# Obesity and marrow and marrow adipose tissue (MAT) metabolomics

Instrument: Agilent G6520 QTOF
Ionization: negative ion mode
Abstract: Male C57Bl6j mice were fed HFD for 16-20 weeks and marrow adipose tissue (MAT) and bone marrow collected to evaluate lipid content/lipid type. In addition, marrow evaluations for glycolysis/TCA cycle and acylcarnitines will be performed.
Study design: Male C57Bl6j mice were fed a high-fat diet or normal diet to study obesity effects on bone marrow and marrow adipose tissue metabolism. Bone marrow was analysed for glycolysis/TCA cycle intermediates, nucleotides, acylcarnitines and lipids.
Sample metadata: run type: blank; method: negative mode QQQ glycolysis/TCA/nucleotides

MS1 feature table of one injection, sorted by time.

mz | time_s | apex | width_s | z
388.135 | 1044 | 1.0e3 | 69 | -
270.907 | 1044 | 9.8e2 | 5 | -
458.225 | 1044 | 8.0e2 | 28 | -
297.823 | 1044 | 8.0e2 | 40 | -
253.017 | 1044 | 6.7e2 | 8 | -
544.303 | 1044 | 6.2e2 | 22 | -
665.334 | 1044 | 6.1e2 | 23 | -
156.945 | 1044 | 5.5e2 | 16 | -
491.272 | 1045 | 9.9e2 | 33 | -
408.283 | 1045 | 6.1e2 | 29 | -
209.067 | 1045 | 6.1e2 | 12 | -
304.064 | 1045 | 5.7e2 | 6 | -
420.221 | 1045 | 5.4e2 | 13 | -
212.930 | 1046 | 8.4e2 | 31 | -
401.201 | 1046 | 6.1e2 | 34 | -
435.280 | 1047 | 7.4e2 | 13 | -
332.915 | 1048 | 5.8e2 | 17 | -
440.875 | 1048 | 5.7e2 | 80 | -
459.306 | 1049 | 6.5e2 | 10 | -
176.046 | 1050 | 1.2e3 | 110 | -
138.977 | 1050 | 1.1e3 | 9 | -
293.892 | 1050 | 9.9e2 | 44 | -
442.870 | 1050 | 8.8e2 | 10 | -
260.920 | 1050 | 5.6e2 | 23 | -
444.866 | 1050 | 5.5e2 | 70 | -
138.981 | 1051 | 1.2e3 | 17 | -
211.933 | 1051 | 8.9e2 | 75 | -
253.015 | 1051 | 6.5e2 | 7 | -
464.265 | 1052 | 7.7e2 | 8 | -
219.846 | 1052 | 7.6e2 | 36 | -
527.277 | 1052 | 7.2e2 | 20 | -
421.219 | 1052 | 6.6e2 | 52 | -
472.252 | 1054 | 1.3e3 | 16 | -
532.317 | 1055 | 9.7e2 | 166 | -
418.234 | 1055 | 7.9e2 | 25 | -
326.025 | 1055 | 7.5e2 | 52 | -
341.036 | 1055 | 7.2e2 | 7 | -
311.910 | 1056 | 1.2e3 | 28 | -
663.349 | 1056 | 8.1e2 | 43 | -
445.237 | 1056 | 7.5e2 | 6 | -
581.358 | 1057 | 6.2e2 | 29 | -
314.907 | 1058 | 1.0e3 | 49 | -
348.877 | 1058 | 9.6e2 | 17 | -
516.281 | 1058 | 7.7e2 | 5 | -
591.330 | 1058 | 6.7e2 | 42 | -
397.866 | 1058 | 6.4e2 | 85 | -
331.109 | 1058 | 6.3e2 | 11 | -
289.109 | 1058 | 6.0e2 | 5 | -
419.276 | 1058 | 5.6e2 | 11 | -
313.909 | 1059 | 8.7e2 | 49 | -
697.351 | 1059 | 7.8e2 | 50 | -
187.097 | 1059 | 6.0e2 | 33 | -
299.822 | 1060 | 6.7e2 | 21 | -
235.924 | 1060 | 5.9e2 | 21 | -
533.312 | 1060 | 5.7e2 | 18 | -
214.914 | 1060 | 5.5e2 | 28 | -
418.228 | 1061 | 9.5e2 | 16 | -
474.264 | 1061 | 8.0e2 | 7 | -
475.295 | 1061 | 6.9e2 | 9 | -
635.353 | 1062 | 1.2e3 | 8 | -
502.275 | 1062 | 7.9e2 | 10 | -
367.887 | 1062 | 7.5e2 | 30 | -
661.370 | 1062 | 7.4e2 | 35 | -
435.287 | 1062 | 6.7e2 | 27 | -
389.126 | 1062 | 6.6e2 | 11 | -
420.221 | 1062 | 6.0e2 | 4 | -
514.288 | 1062 | 6.0e2 | 9 | -
434.298 | 1063 | 9.6e2 | 103 | -
419.218 | 1063 | 9.3e2 | 38 | -
464.270 | 1063 | 8.6e2 | 53 | -
516.289 | 1063 | 6.4e2 | 9 | -
208.072 | 1063 | 5.7e2 | 37 | -
330.922 | 1064 | 1.1e3 | 20 | -
491.267 | 1064 | 9.2e2 | 17 | -
259.921 | 1064 | 7.5e2 | 9 | -
528.300 | 1064 | 6.5e2 | 84 | -
59.014 | 1065 | 7.4e2 | 24 | -
177.037 | 1066 | 6.6e2 | 17 | -
579.330 | 1067 | 7.3e2 | 64 | -
475.289 | 1067 | 6.2e2 | 6 | -
655.353 | 1067 | 5.5e2 | 7 | -
403.001 | 1068 | 7.0e2 | 14 | -
474.260 | 1068 | 5.9e2 | 7 | -
544.298 | 1068 | 5.5e2 | 12 | -
338.899 | 1069 | 7.0e2 | 55 | -
729.363 | 1069 | 5.6e2 | 30 | -
257.928 | 1070 | 8.2e2 | 6 | -
248.043 | 1070 | 6.8e2 | 4 | -
171.006 | 1070 | 5.9e2 | 7 | -
227.201 | 1071 | 5.9e2 | 17 | -
289.097 | 1071 | 5.7e2 | 10 | -
299.820 | 1072 | 8.5e2 | 27 | -
198.956 | 1073 | 1.2e3 | 94 | -
365.902 | 1073 | 8.1e2 | 7 | -
485.265 | 1073 | 7.8e2 | 8 | -
673.346 | 1073 | 7.6e2 | 15 | -
398.866 | 1073 | 6.8e2 | 15 | -
241.216 | 1074 | 6.2e2 | 15 | -
348.909 | 1075 | 1.2e3 | 9 | -
477.270 | 1075 | 7.8e2 | 23 | -
261.056 | 1075 | 6.7e2 | 14 | -
118.941 | 1075 | 5.8e2 | 11 | -
116.072 | 1075 | 5.4e2 | 21 | -
221.843 | 1075 | 5.4e2 | 41 | -
514.289 | 1076 | 5.5e2 | 21 | -
212.928 | 1077 | 7.2e2 | 10 | -
514.297 | 1077 | 6.2e2 | 11 | -
617.348 | 1077 | 5.9e2 | 59 | -
208.074 | 1077 | 5.6e2 | 16 | -
581.354 | 1077 | 5.6e2 | 31 | -
272.889 | 1077 | 5.5e2 | 10 | -
345.093 | 1079 | 1.1e3 | 7 | -
348.900 | 1079 | 9.3e2 | 13 | -
491.268 | 1079 | 8.8e2 | 18 | -
291.097 | 1079 | 5.7e2 | 11 | -
177.042 | 1079 | 5.5e2 | 30 | -
475.278 | 1080 | 6.4e2 | 9 | -
447.268 | 1081 | 8.7e2 | 23 | -
335.904 | 1082 | 1.1e3 | 72 | -
419.214 | 1082 | 8.0e2 | 10 | -
233.060 | 1082 | 7.1e2 | 15 | -
506.300 | 1082 | 6.0e2 | 22 | -
339.033 | 1083 | 1.1e3 | 12 | -
212.933 | 1083 | 8.1e2 | 37 | -
729.356 | 1083 | 6.3e2 | 27 | -
367.917 | 1083 | 6.2e2 | 6 | -
485.267 | 1084 | 8.7e2 | 44 | -
294.890 | 1085 | 9.1e2 | 132 | -
681.349 | 1085 | 5.4e2 | 10 | -
194.911 | 1086 | 9.5e2 | 6 | -
250.982 | 1086 | 7.5e2 | 16 | -
329.094 | 1087 | 9.2e2 | 55 | -
367.898 | 1087 | 7.2e2 | 13 | -
699.356 | 1087 | 6.6e2 | 33 | -
397.870 | 1087 | 5.9e2 | 7 | -
288.068 | 1087 | 5.8e2 | 12 | -
297.824 | 1088 | 1.2e3 | 45 | -
260.919 | 1088 | 5.7e2 | 34 | -
581.346 | 1088 | 5.5e2 | 8 | -
449.292 | 1089 | 1.1e3 | 122 | -
211.931 | 1089 | 9.7e2 | 33 | -
412.826 | 1089 | 5.6e2 | 68 | -
472.252 | 1090 | 1.1e3 | 53 | -
253.018 | 1090 | 8.1e2 | 19 | -
347.091 | 1090 | 7.6e2 | 89 | -
544.302 | 1090 | 6.1e2 | 17 | -
257.820 | 1091 | 1.3e3 | 58 | -
317.096 | 1091 | 6.1e2 | 12 | -
119.021 | 1091 | 6.0e2 | 12 | -
274.053 | 1092 | 1.2e3 | 32 | -
558.067 | 1092 | 1.1e3 | 53 | -
502.269 | 1092 | 9.9e2 | 60 | -
402.997 | 1092 | 7.3e2 | 36 | -
475.288 | 1092 | 6.0e2 | 12 | -
440.874 | 1092 | 5.8e2 | 48 | -
545.302 | 1092 | 5.8e2 | 12 | -
309.105 | 1093 | 8.8e2 | 7 | -
390.254 | 1093 | 7.6e2 | 32 | -
416.274 | 1093 | 7.1e2 | 8 | -
673.353 | 1093 | 6.9e2 | 9 | 1
519.276 | 1095 | 7.3e2 | 6 | -
371.872 | 1095 | 5.8e2 | 28 | -
418.231 | 1096 | 1.1e3 | 56 | -
293.892 | 1096 | 1.0e3 | 39 | -
314.905 | 1096 | 9.2e2 | 6 | -
212.931 | 1096 | 7.9e2 | 45 | -
155.948 | 1096 | 7.9e2 | 18 | -
673.341 | 1096 | 7.3e2 | 25 | -
390.131 | 1096 | 5.9e2 | 12 | -
358.159 | 1096 | 5.7e2 | 37 | -
339.036 | 1097 | 1.1e3 | 15 | -
527.281 | 1097 | 8.9e2 | 48 | -
261.061 | 1097 | 6.4e2 | 11 | -
500.280 | 1097 | 6.3e2 | 10 | -
491.274 | 1098 | 8.9e2 | 9 | -
477.266 | 1098 | 7.8e2 | 21 | -
460.236 | 1098 | 7.5e2 | 80 | -
663.354 | 1098 | 6.3e2 | 15 | -
219.848 | 1099 | 7.4e2 | 20 | -
188.983 | 1099 | 6.6e2 | 13 | -
421.223 | 1099 | 5.9e2 | 10 | -
375.181 | 1099 | 5.6e2 | 24 | -
119.028 | 1100 | 7.2e2 | 11 | -
332.143 | 1100 | 6.4e2 | 14 | -
238.978 | 1100 | 5.6e2 | 13 | -
365.892 | 1101 | 1.3e3 | 52 | -
360.147 | 1101 | 5.8e2 | 7 | -
403.002 | 1101 | 5.8e2 | 14 | -
250.979 | 1102 | 9.7e2 | 14 | -
331.104 | 1102 | 6.6e2 | 40 | -
272.886 | 1102 | 6.4e2 | 17 | -
450.311 | 1102 | 5.7e2 | 42 | -
519.287 | 1102 | 5.7e2 | 9 | -
119.023 | 1103 | 7.6e2 | 7 | -
459.313 | 1103 | 6.3e2 | 20 | -
276.932 | 1103 | 6.1e2 | 52 | -
255.823 | 1104 | 1.1e3 | 121 | -
259.924 | 1104 | 8.7e2 | 44 | -
313.910 | 1104 | 8.0e2 | 63 | -
358.158 | 1104 | 5.4e2 | 12 | -
434.296 | 1106 | 1.1e3 | 49 | -
348.880 | 1107 | 8.8e2 | 15 | -
293.890 | 1107 | 7.9e2 | 8 | -
446.239 | 1108 | 9.8e2 | 153 | -
474.259 | 1108 | 7.7e2 | 21 | -
519.275 | 1108 | 6.1e2 | 10 | -
276.049 | 1108 | 5.8e2 | 14 | -
420.231 | 1108 | 5.6e2 | 7 | -
257.927 | 1109 | 1.2e3 | 99 | -
637.344 | 1110 | 1.1e3 | 127 | -
486.256 | 1110 | 1.1e3 | 133 | -
253.017 | 1110 | 7.9e2 | 12 | -
531.301 | 1110 | 7.5e2 | 8 | -
136.892 | 1110 | 7.2e2 | 84 | -
250.983 | 1111 | 7.7e2 | 7 | -
474.845 | 1111 | 7.4e2 | 28 | -
579.333 | 1111 | 7.1e2 | 15 | -
389.120 | 1111 | 6.2e2 | 10 | -
671.337 | 1112 | 1.1e3 | 288 | -
347.091 | 1112 | 9.1e2 | 59 | -
235.924 | 1112 | 6.2e2 | 12 | -
314.907 | 1113 | 1.2e3 | 19 | -
257.828 | 1113 | 1.0e3 | 6 | -
112.937 | 1113 | 6.4e2 | 15 | -
397.867 | 1113 | 6.4e2 | 47 | -
435.290 | 1113 | 6.2e2 | 28 | -
336.815 | 1114 | 9.2e2 | 12 | -
180.859 | 1114 | 8.9e2 | 16 | -
338.818 | 1114 | 7.8e2 | 7 | -
335.811 | 1114 | 7.0e2 | 10 | -
155.950 | 1114 | 6.4e2 | 7 | -
276.054 | 1114 | 5.7e2 | 15 | -
260.837 | 1114 | 5.6e2 | 13 | -
256.835 | 1115 | 8.9e2 | 7 | -
258.836 | 1115 | 7.6e2 | 14 | -
334.814 | 1115 | 7.2e2 | 10 | -
178.859 | 1115 | 6.5e2 | 16 | -
240.872 | 1115 | 6.5e2 | 5 | -
661.373 | 1115 | 6.3e2 | 27 | -
276.934 | 1116 | 7.4e2 | 56 | -
338.813 | 1116 | 6.6e2 | 9 | -
420.236 | 1116 | 5.4e2 | 11 | -
317.098 | 1117 | 6.9e2 | 20 | -
511.286 | 1117 | 6.0e2 | 17 | -
59.015 | 1118 | 1.1e3 | 5 | -
506.298 | 1118 | 7.7e2 | 35 | -
156.946 | 1118 | 7.4e2 | 44 | -
261.058 | 1119 | 5.9e2 | 16 | -
179.862 | 1119 | 5.5e2 | 11 | -
330.920 | 1120 | 1.2e3 | 8 | -
257.821 | 1120 | 1.1e3 | 80 | -
477.271 | 1120 | 8.2e2 | 21 | -
475.276 | 1120 | 6.6e2 | 16 | -
288.067 | 1120 | 6.3e2 | 36 | -
435.280 | 1120 | 6.2e2 | 9 | -
617.352 | 1120 | 5.6e2 | 17 | -
250.979 | 1121 | 8.2e2 | 6 | -
270.899 | 1121 | 6.7e2 | 7 | -
367.890 | 1121 | 6.4e2 | 44 | -
500.269 | 1121 | 6.1e2 | 15 | -
458.230 | 1121 | 5.6e2 | 18 | -
290.909 | 1122 | 1.2e3 | 51 | -
502.266 | 1122 | 9.2e2 | 20 | -
403.000 | 1122 | 7.7e2 | 10 | -
219.846 | 1122 | 6.4e2 | 18 | -
661.379 | 1123 | 6.1e2 | 16 | -
476.330 | 1123 | 5.7e2 | 5 | -
449.293 | 1124 | 1.2e3 | 49 | -
337.900 | 1124 | 1.0e3 | 113 | -
531.305 | 1124 | 9.4e2 | 36 | -
447.272 | 1124 | 8.5e2 | 20 | -
729.355 | 1124 | 5.8e2 | 16 | -
401.201 | 1124 | 5.7e2 | 62 | -
403.187 | 1124 | 5.4e2 | 20 | -
255.828 | 1125 | 1.2e3 | 24 | -
249.114 | 1125 | 9.6e2 | 12 | -
527.285 | 1125 | 7.2e2 | 14 | -
581.365 | 1125 | 6.9e2 | 5 | -
214.915 | 1125 | 6.8e2 | 44 | -
517.283 | 1126 | 1.2e3 | 70 | -
248.046 | 1126 | 7.3e2 | 26 | -
474.261 | 1126 | 7.1e2 | 7 | -
416.269 | 1126 | 6.4e2 | 18 | -
446.243 | 1127 | 1.0e3 | 15 | -
419.217 | 1127 | 8.6e2 | 20 | -
348.881 | 1127 | 7.8e2 | 7 | -
514.293 | 1127 | 7.3e2 | 32 | -
516.292 | 1127 | 6.5e2 | 42 | -
304.066 | 1127 | 5.5e2 | 21 | -
477.267 | 1128 | 1.1e3 | 34 | -
250.980 | 1128 | 8.3e2 | 12 | -
420.223 | 1128 | 6.2e2 | 12 | -
544.306 | 1129 | 6.1e2 | 62 | -
211.933 | 1130 | 9.1e2 | 63 | -
697.354 | 1130 | 8.2e2 | 68 | -
471.262 | 1130 | 7.9e2 | 75 | -
360.146 | 1130 | 5.7e2 | 13 | -
408.284 | 1131 | 8.7e2 | 158 | -
445.239 | 1131 | 7.7e2 | 10 | -
519.282 | 1131 | 5.5e2 | 9 | -
663.345 | 1132 | 9.4e2 | 136 | -
579.330 | 1132 | 7.9e2 | 31 | -
421.223 | 1132 | 7.5e2 | 42 | -
348.885 | 1132 | 7.5e2 | 7 | -
339.036 | 1133 | 1.2e3 | 122 | -
472.253 | 1133 | 1.1e3 | 50 | -
299.821 | 1133 | 7.7e2 | 34 | -
664.338 | 1133 | 6.8e2 | 55 | -
435.284 | 1133 | 6.7e2 | 17 | -
136.890 | 1134 | 8.3e2 | 25 | -
156.945 | 1134 | 8.1e2 | 37 | -
329.095 | 1134 | 7.4e2 | 49 | -
681.351 | 1134 | 6.3e2 | 48 | -
316.065 | 1134 | 6.3e2 | 61 | -
335.904 | 1135 | 1.0e3 | 28 | -
486.256 | 1136 | 1.1e3 | 44 | -
434.300 | 1136 | 9.7e2 | 23 | -
294.892 | 1136 | 8.2e2 | 12 | -
546.320 | 1136 | 5.8e2 | 6 | -
546.313 | 1137 | 8.5e2 | 26 | -
389.127 | 1137 | 6.2e2 | 34 | -
194.907 | 1138 | 1.0e3 | 13 | -
255.824 | 1138 | 1.0e3 | 82 | -
474.257 | 1139 | 7.5e2 | 18 | -
119.023 | 1139 | 7.2e2 | 14 | -
446.234 | 1141 | 1.1e3 | 5 | -
673.344 | 1141 | 9.9e2 | 63 | -
402.998 | 1141 | 9.0e2 | 49 | -
639.318 | 1141 | 5.9e2 | 9 | -
516.284 | 1142 | 7.7e2 | 9 | -
699.357 | 1142 | 6.4e2 | 51 | -
209.064 | 1142 | 5.9e2 | 11 | -
491.270 | 1143 | 1.0e3 | 61 | -
545.301 | 1143 | 6.9e2 | 34 | -
514.289 | 1143 | 6.0e2 | 10 | -
459.306 | 1143 | 5.8e2 | 14 | -
249.115 | 1144 | 9.1e2 | 18 | -
491.277 | 1144 | 8.7e2 | 15 | -
341.033 | 1144 | 7.3e2 | 101 | -
309.102 | 1145 | 8.8e2 | 14 | -
221.844 | 1145 | 5.6e2 | 17 | -
499.282 | 1146 | 1.2e3 | 248 | -
458.221 | 1146 | 7.4e2 | 23 | -
272.885 | 1146 | 6.6e2 | 8 | -
661.375 | 1146 | 6.1e2 | 66 | -
500.271 | 1146 | 5.9e2 | 26 | -
519.284 | 1146 | 5.7e2 | 29 | -
579.332 | 1147 | 7.7e2 | 70 | -
177.039 | 1147 | 6.7e2 | 16 | -
518.286 | 1147 | 5.5e2 | 15 | -
446.240 | 1148 | 1.2e3 | 10 | -
546.320 | 1148 | 7.6e2 | 18 | -
390.129 | 1148 | 5.9e2 | 68 | -
317.096 | 1148 | 5.5e2 | 11 | -
365.890 | 1149 | 1.0e3 | 9 | -
335.902 | 1149 | 8.7e2 | 11 | -
250.978 | 1150 | 8.0e2 | 19 | -
514.298 | 1150 | 6.5e2 | 28 | -
440.874 | 1150 | 5.7e2 | 20 | -
418.229 | 1151 | 1.1e3 | 39 | -
558.068 | 1151 | 1.1e3 | 78 | -
290.908 | 1151 | 9.9e2 | 11 | -
198.958 | 1151 | 8.0e2 | 9 | -
398.866 | 1151 | 5.6e2 | 36 | -
194.912 | 1152 | 9.2e2 | 8 | -
475.286 | 1152 | 7.1e2 | 7 | -
421.229 | 1152 | 6.4e2 | 5 | -
397.865 | 1152 | 5.5e2 | 28 | -
260.922 | 1153 | 6.6e2 | 15 | -
504.303 | 1154 | 1.3e3 | 7 | -
390.256 | 1155 | 8.0e2 | 54 | -
502.271 | 1155 | 8.0e2 | 10 | -
212.933 | 1155 | 7.8e2 | 19 | -
168.990 | 1155 | 7.2e2 | 119 | -
665.332 | 1155 | 5.5e2 | 8 | -
419.215 | 1156 | 8.9e2 | 29 | -
474.262 | 1156 | 7.7e2 | 38 | -
444.866 | 1156 | 6.9e2 | 19 | -
291.103 | 1156 | 5.6e2 | 10 | -
176.046 | 1157 | 1.1e3 | 91 | -
434.299 | 1157 | 9.7e2 | 24 | -
581.366 | 1157 | 6.3e2 | 13 | -
367.886 | 1157 | 5.8e2 | 14 | -
420.225 | 1158 | 8.2e2 | 16 | -
459.307 | 1158 | 6.0e2 | 7 | -
432.270 | 1158 | 5.5e2 | 9 | -
281.248 | 1159 | 6.1e2 | 19 | -
260.919 | 1159 | 5.8e2 | 10 | -
528.294 | 1159 | 5.7e2 | 16 | -
375.186 | 1160 | 5.7e2 | 13 | -
332.918 | 1161 | 7.8e2 | 72 | -
581.358 | 1161 | 6.2e2 | 8 | -
261.060 | 1161 | 5.9e2 | 10 | -
259.922 | 1162 | 1.1e3 | 44 | -
543.301 | 1162 | 5.8e2 | 17 | -
415.179 | 1162 | 5.5e2 | 55 | -
477.266 | 1163 | 8.0e2 | 9 | -
332.143 | 1163 | 7.1e2 | 12 | -
442.869 | 1164 | 1.1e3 | 30 | -
527.282 | 1164 | 7.4e2 | 14 | -
